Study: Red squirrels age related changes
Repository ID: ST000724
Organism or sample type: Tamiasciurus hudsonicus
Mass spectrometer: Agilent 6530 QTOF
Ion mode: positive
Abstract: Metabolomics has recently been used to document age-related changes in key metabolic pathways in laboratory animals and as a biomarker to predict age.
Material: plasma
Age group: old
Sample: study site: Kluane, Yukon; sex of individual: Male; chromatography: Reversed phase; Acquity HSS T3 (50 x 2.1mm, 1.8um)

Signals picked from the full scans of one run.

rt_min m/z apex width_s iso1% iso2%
17.42 143.961 7.8e3 48 - -
17.46 369.208 4.1e3 7 22 -
17.46 283.174 9.2e3 4 - -
17.46 167.018 4.3e3 3 - -
17.47 646.323 3.2e3 6 53 20
17.48 223.168 1.3e4 6 14 -
17.48 201.184 4.3e3 5 - -
17.48 289.140 4.0e3 5 22 -
17.48 183.174 3.3e3 6 - -
17.49 230.249 1.0e4 6 20 -
17.49 353.230 1.0e4 8 26 -
17.50 134.565 1.9e4 6 4 -
17.50 208.123 1.7e4 5 25 -
17.50 228.636 1.2e4 5 31 -
17.50 268.123 1.1e4 6 - -
17.50 415.236 9.9e3 4 24 12
17.50 315.116 8.5e3 6 - -
17.50 284.095 6.1e3 6 - -
17.50 327.124 4.5e3 7 - -
17.50 547.251 4.2e3 5 31 -
17.50 401.244 3.9e3 5 - -
17.50 314.129 3.3e3 7 - -
17.51 155.079 8.5e3 7 - -
17.51 325.124 7.9e3 6 - -
17.51 233.114 5.4e3 5 - -
17.51 430.203 5.3e3 5 - -
17.51 265.143 4.7e3 5 - -
17.51 287.120 4.7e3 6 - -
17.51 461.245 4.5e3 6 33 -
17.51 603.376 3.3e3 4 - -
17.51 135.067 3.0e3 7 - -
17.51 211.130 1.1e4 4 - -
17.51 305.171 9.2e3 4 27 -
17.51 263.152 3.6e3 6 - -
17.51 437.218 3.5e3 6 - -
17.51 431.211 3.2e3 4 - -
17.52 341.229 5.5e3 4 27 -
17.53 231.613 6.9e3 4 25 -
17.53 309.198 5.4e3 4 27 -
17.54 308.151 3.0e3 3 34 -
17.55 149.060 8.5e3 6 11 -
17.55 217.086 3.8e3 5 20 -
17.55 480.248 3.2e3 4 - -
17.55 321.240 3.1e3 5 - -
17.56 158.055 8.8e3 6 26 -
17.56 279.054 4.6e3 6 18 -
17.56 193.124 3.0e3 6 - -
17.59 277.181 5.3e3 5 19 -
17.61 290.268 1.9e4 5 20 -
17.62 274.274 6.7e3 5 26 -
17.64 235.205 1.5e4 4 20 -
17.64 327.187 1.5e4 5 18 -
17.64 343.159 6.9e3 5 20 -
17.64 342.151 5.1e3 5 - -
17.64 217.194 4.6e3 4 23 -
17.64 333.200 4.3e3 4 - -
17.65 295.194 5.0e3 9 - -
17.66 334.295 7.4e3 5 24 -
17.66 439.212 6.9e3 4 34 27
17.67 399.219 5.1e3 5 - -
17.67 409.166 5.1e3 5 24 -
17.68 305.173 1.3e4 5 19 -
17.69 186.985 3.0e3 128 - -
17.70 285.149 6.8e3 6 - -
17.70 263.163 4.8e3 6 26 -
17.71 263.166 4.4e3 7 28 -
17.71 172.170 1.0e4 5 16 -
17.71 283.189 5.0e3 5 - -
17.71 549.267 4.3e3 5 - -
17.71 535.251 4.1e3 4 38 23
17.72 307.189 1.7e4 5 20 -
17.72 606.386 7.2e3 8 38 11
17.74 249.183 5.0e3 7 23 -
17.75 461.255 1.1e4 6 39 -
17.75 519.259 8.1e3 5 33 -
17.76 369.207 4.2e3 6 - -
17.76 329.212 4.0e3 5 - -
17.78 273.206 1.1e4 4 - -
17.79 300.200 1.0e4 5 25 11
17.80 158.998 1.1e4 165 - -
17.80 315.200 3.3e3 4 - -
17.83 317.187 5.6e3 6 - -
17.84 126.977 9.6e3 166 17 -
17.85 289.144 5.4e3 4 - -
17.85 267.163 4.5e3 4 - -
17.85 549.268 4.4e3 6 31 -
17.86 430.316 6.7e3 5 37 8
17.86 351.250 6.2e3 4 - -
17.86 261.147 3.9e3 5 - -
17.86 421.274 3.8e3 5 32 -
17.87 230.249 5.4e3 6 18 -
17.87 515.297 4.0e3 4 42 -
17.88 357.204 3.0e3 8 - -
17.89 167.014 5.6e3 27 - -
17.90 410.290 6.9e3 6 31 -
17.91 519.259 4.6e3 6 33 -
17.91 266.086 4.0e3 4 - -
17.92 223.132 1.2e4 4 19 -
17.92 171.138 7.0e3 4 - -
17.92 275.163 6.5e3 5 24 -
17.92 153.127 5.1e3 4 16 -
17.92 461.254 4.5e3 5 - -
17.92 235.168 4.5e3 5 - -
17.92 256.078 3.6e3 5 - -
17.93 530.313 3.2e3 3 - -
17.94 353.231 5.2e3 10 22 -
17.94 257.118 3.0e3 5 - -
17.95 257.120 3.3e3 5 - -
17.96 269.176 8.6e3 5 17 -
17.96 251.165 7.4e3 5 20 -
17.96 344.227 1.2e4 5 25 13
17.98 834.060 5.2e3 9 81 -
17.98 662.851 5.2e3 9 - -
17.98 833.811 4.5e3 9 109 -
17.98 830.817 3.6e3 10 - -
17.98 827.070 3.2e3 9 - -
17.99 659.858 1.3e4 9 - -
17.99 825.823 1.1e4 8 39 -
17.99 659.659 8.3e3 8 - -
17.99 663.052 6.7e3 7 - -
17.99 663.253 6.6e3 9 25 -
17.99 663.452 6.3e3 8 - -
18.00 660.058 1.3e4 8 14 -
18.00 810.832 6.6e3 8 58 -
18.00 827.318 3.5e3 9 - -
18.01 660.258 1.2e4 8 10 7
18.01 810.583 6.7e3 7 82 -
18.01 663.653 4.8e3 8 17 -
18.01 827.565 3.2e3 8 - -
18.01 782.576 3.1e3 7 - -
18.01 435.288 8.6e3 7 35 -
18.01 453.301 6.3e3 5 36 -
18.01 783.074 5.2e3 7 53 -
18.01 782.824 4.8e3 7 81 -
18.01 810.333 4.0e3 8 - -
18.01 819.561 3.6e3 5 - -
18.02 529.315 1.8e4 6 33 9
18.02 435.292 8.8e3 4 34 -
18.02 660.457 7.5e3 9 - -
18.02 826.323 6.6e3 8 - -
18.02 660.660 4.9e3 8 - -
18.03 828.064 1.1e4 9 - -
18.03 838.052 3.1e3 11 70 -
18.04 409.260 4.8e3 5 - -
18.04 827.813 3.5e3 8 - -
18.04 834.808 3.2e3 10 60 -
18.04 837.804 3.0e3 9 87 -
18.04 835.059 3.0e3 9 - -
18.05 519.330 4.6e3 6 42 -
18.05 479.335 3.9e3 7 - -
18.06 368.280 6.2e3 5 - -
18.07 355.236 3.3e3 5 - -
18.08 761.066 1.1e4 5 79 -
18.08 760.816 7.5e3 5 148 -
18.10 280.189 3.7e3 6 - -
18.12 261.193 3.3e3 5 - -
18.12 352.217 3.1e3 6 - -
18.13 566.354 1.7e4 6 32 -
18.13 283.189 1.6e4 5 16 -
18.13 351.215 1.4e4 6 20 -
18.13 225.185 7.1e3 5 21 -
18.13 344.280 4.8e3 5 - -
18.14 293.211 4.9e3 5 - -
18.14 267.161 4.7e3 4 20 -
18.14 302.216 3.0e3 4 - -
18.15 239.162 2.1e4 6 16 -
18.15 311.219 4.0e3 6 27 -
18.15 223.163 3.5e3 6 22 -
18.16 241.180 1.3e4 5 16 -
18.16 269.213 1.1e4 5 19 -
18.16 181.159 4.2e3 5 15 -
18.16 498.289 3.7e3 13 - -
18.17 938.311 4.3e3 9 - -
18.17 938.510 3.6e3 8 - -
18.18 960.727 9.0e3 9 23 -
18.18 960.528 7.0e3 8 50 -
18.18 800.939 5.3e3 9 - -
18.18 938.110 4.2e3 9 - -
18.19 269.211 1.0e4 6 - -
18.19 960.926 1.0e4 8 - -
18.19 937.903 3.0e3 5 - -
18.20 961.326 5.6e3 9 - -
18.20 251.165 4.8e3 5 - -
18.21 961.125 7.6e3 10 - -
18.21 800.772 5.4e3 8 85 -
18.21 800.610 3.6e3 9 127 -
18.21 128.988 6.3e3 96 - -
18.21 257.119 5.2e3 5 - -
18.23 353.230 5.0e3 10 28 -
18.24 369.206 4.6e3 6 26 -
18.26 746.812 1.3e4 5 61 -
18.26 747.060 1.3e4 5 14 -
18.26 995.081 1.1e4 6 157 -
18.26 297.189 5.0e3 4 - -
18.26 746.564 7.6e3 6 65 -
18.26 355.190 4.8e3 3 34 -
18.26 192.114 4.4e3 7 - -
18.26 147.117 4.0e3 6 - -
18.26 756.549 3.4e3 5 - -
18.26 225.151 3.1e3 5 - -
18.26 195.109 3.1e3 5 - -
18.27 99.045 1.5e4 6 7 -
18.27 175.112 1.4e4 6 16 -
18.27 133.101 6.7e3 6 - -
18.27 399.203 5.2e3 5 - -
18.27 101.060 3.6e3 5 - -
18.28 410.291 9.5e3 5 26 -
18.28 339.217 3.5e3 7 - -
18.28 343.226 3.1e3 4 - -
18.28 359.220 3.1e3 6 - -
18.29 291.129 4.6e3 6 20 -
18.30 363.102 6.6e3 4 24 -
18.30 341.120 6.3e3 5 27 -
18.31 155.143 5.1e3 5 14 -
18.31 279.159 4.8e3 4 - -
18.31 215.165 3.5e3 5 - -
18.31 281.175 8.5e3 6 20 -
18.32 289.143 1.5e4 5 19 -
18.32 235.134 1.3e4 4 15 -
18.32 149.060 6.3e3 5 15 -
18.32 303.124 3.7e3 4 - -
18.32 315.127 3.1e3 5 - -
18.33 267.163 4.9e3 2 - -
18.33 241.179 4.3e3 7 - -
18.33 199.170 3.2e3 5 - -
18.33 111.118 3.0e3 5 - -
18.34 239.163 1.4e4 5 13 -
18.35 237.182 6.6e3 3 19 -
18.36 696.293 3.8e3 15 - -
18.36 418.262 3.7e3 5 37 -
18.36 277.181 4.9e3 5 - -
18.37 519.329 5.0e3 5 35 -
18.37 207.136 3.1e3 4 - -
18.37 185.154 3.0e3 6 - -
18.38 497.347 4.0e3 5 - -
18.40 349.200 1.5e4 6 24 -
18.40 382.296 9.7e3 5 27 -
18.40 695.290 9.6e3 14 - -
18.40 327.217 3.8e3 5 25 -
18.40 350.203 3.2e3 5 - -
18.41 314.216 5.8e3 5 - -
18.41 263.166 4.2e3 6 - -
18.41 479.266 3.5e3 18 - -
18.41 674.137 3.1e3 7 - -
18.41 614.183 3.0e3 5 41 -
18.42 369.206 6.7e3 6 23 -
18.42 347.221 3.7e3 5 - -
18.43 183.138 1.3e4 5 12 -
18.43 341.211 3.1e3 6 25 -
18.45 309.205 1.6e4 5 21 -
18.47 263.162 6.7e3 10 - -
18.47 437.217 6.0e3 5 29 -
18.47 283.199 3.2e3 3 - -
18.48 291.161 4.2e3 5 - -
18.49 233.154 3.1e3 5 - -
18.50 633.256 9.0e3 5 41 14
18.51 461.254 1.3e4 5 - -
18.51 501.256 8.6e3 3 37 -
18.51 285.220 6.1e3 5 29 -
18.51 560.264 1.2e4 11 - -
18.51 337.233 7.6e3 4 27 -
18.51 279.231 5.0e3 6 - -
18.51 572.227 4.2e3 11 - -
18.51 311.218 3.4e3 5 - -
18.51 273.113 3.1e3 6 - -
18.53 533.326 1.6e4 9 32 -
18.53 570.218 1.1e4 10 - -
18.53 569.213 8.3e3 11 - -
18.53 651.371 3.7e3 6 47 -
18.53 535.299 3.3e3 4 - -
18.54 516.297 1.8e4 8 37 13
18.54 561.268 3.5e3 12 - -
18.54 910.145 3.2e3 7 105 -
18.55 519.262 3.7e3 7 - -
18.55 585.234 3.2e3 4 - -
18.56 515.228 3.3e3 6 - -
18.56 535.289 3.2e3 3 - -
18.56 285.103 7.8e3 4 21 -
18.56 238.113 5.3e3 5 - -
18.56 254.085 4.6e3 6 - -
18.56 295.113 4.3e3 6 - -
18.56 571.221 4.2e3 11 - -
18.56 267.168 3.5e3 4 - -
18.58 454.245 4.0e3 5 35 -
18.59 459.202 8.6e3 5 - -
18.59 851.398 5.7e3 4 57 -
18.59 137.061 4.9e3 5 - -
18.59 460.262 4.7e3 7 - -
18.60 285.194 6.5e3 4 26 -
18.60 367.196 6.0e3 2 - -
18.60 818.506 4.6e3 3 50 -
18.60 446.256 3.5e3 5 33 -
18.61 315.217 9.8e3 5 28 -
18.65 271.108 6.9e3 5 21 36
18.65 355.243 4.0e3 4 - -
18.65 315.122 3.6e3 6 - -
18.66 357.205 4.2e3 11 - -
18.67 327.214 5.9e3 5 - -
18.67 335.219 5.3e3 21 - -
18.67 209.119 4.8e3 5 - -
18.68 456.332 8.8e3 5 34 -
18.69 239.163 1.7e4 5 14 -
18.69 181.159 1.2e4 5 16 -
18.69 163.148 4.8e3 5 12 -
18.69 272.222 3.8e3 4 - -
18.70 294.205 4.8e3 5 - -
18.70 263.164 3.9e3 15 - -
18.70 279.226 3.4e3 2 - -
18.70 223.169 3.3e3 7 - -
18.71 552.258 1.6e4 5 35 -
18.71 530.277 4.7e3 5 41 -
18.74 295.202 3.3e3 4 - -
18.76 357.193 4.7e3 6 26 -
18.77 492.273 1.8e4 7 34 7
18.77 470.290 1.3e4 8 31 9
18.77 155.143 9.4e3 5 13 -
18.77 215.165 6.1e3 5 18 -
18.77 357.189 5.3e3 6 23 -
18.77 697.304 4.4e3 11 45 -
18.78 469.284 8.4e3 8 - -
18.79 277.179 1.3e4 6 23 -
18.81 342.264 5.7e3 5 - -
18.82 521.274 5.8e3 5 32 -
18.82 296.219 3.3e3 7 - -
18.82 195.104 3.2e3 7 - -
18.83 291.159 5.4e3 4 - -
18.83 251.167 5.4e3 6 17 -
18.83 463.272 5.1e3 6 39 17
18.84 354.261 3.4e3 6 - -
18.84 186.984 3.4e3 36 - -
18.85 311.221 5.4e3 6 28 -
18.86 351.216 2.0e4 5 21 -
18.86 329.232 6.0e3 5 - -
18.86 223.170 3.9e3 9 - -
18.87 477.298 8.0e3 6 30 -
18.87 477.301 8.4e3 6 29 -
18.87 412.306 5.4e3 5 - -
18.88 140.991 3.4e3 3 - -
18.89 113.965 4.2e3 65 - -
18.91 220.167 1.3e4 5 - -
18.91 199.186 4.3e3 5 - -
18.91 253.179 4.3e3 8 - -
18.91 651.373 4.1e3 6 46 -
18.91 593.369 3.3e3 5 43 -
18.92 237.148 8.1e3 7 19 -
18.92 349.233 3.5e3 4 - -
18.92 221.166 3.1e3 4 - -
18.93 371.220 6.8e3 5 29 -
18.94 184.987 7.7e3 96 - -
18.94 116.986 4.0e3 96 - -
18.95 145.955 3.7e3 96 - -
18.97 355.246 4.6e3 4 21 -
18.98 143.961 9.4e3 81 - -
19.00 301.238 1.2e4 5 23 -
19.01 279.162 6.0e3 5 - -
19.01 153.591 4.8e3 5 - -
19.01 602.351 4.8e3 7 41 -
19.01 404.331 3.1e3 5 - -
19.01 309.663 3.1e3 5 - -
19.02 331.247 1.3e4 5 - -
19.02 151.148 6.8e3 6 17 -
19.02 295.225 5.9e3 5 27 -
19.02 246.176 5.4e3 5 44 -
19.02 107.086 4.1e3 5 - -
19.03 244.228 1.4e4 6 19 -
19.03 311.156 1.3e4 6 18 -
19.03 339.215 1.1e4 5 - -
19.03 144.586 1.1e4 5 - -
19.03 121.101 8.6e3 5 14 -
19.03 95.086 7.4e3 6 - -
19.03 149.132 6.3e3 4 - -
19.03 83.087 6.2e3 5 - -
19.03 109.102 5.6e3 6 - -
19.03 299.221 3.5e3 4 - -
19.04 477.301 7.2e3 4 31 -
19.07 412.307 8.4e3 6 35 -
19.07 99.970 3.2e3 96 - -
19.07 520.329 4.5e3 6 - -
19.07 275.165 3.1e3 5 - -
19.08 519.330 1.2e4 5 32 -
19.08 479.336 1.1e4 6 36 -
19.08 335.221 8.6e3 8 25 -
19.08 319.197 5.0e3 4 - -
19.08 461.323 4.1e3 6 - -
19.09 203.180 1.2e4 11 17 -
19.09 265.178 1.1e4 11 20 -
19.09 397.223 4.5e3 6 25 -
19.10 432.259 7.9e3 5 30 10
19.10 227.095 5.1e3 5 25 -
19.10 351.217 3.9e3 7 - -
19.10 333.241 3.9e3 3 - -
19.10 453.185 3.2e3 5 26 -
19.11 225.186 3.9e3 8 - -
19.12 355.236 4.4e3 7 - -
19.12 395.206 7.9e3 4 27 -
19.12 387.290 6.1e3 3 31 -
19.12 445.292 5.3e3 5 31 -
19.12 140.994 3.1e3 31 - -
19.14 277.180 3.4e3 5 - -
19.16 97.970 5.2e3 10 - -
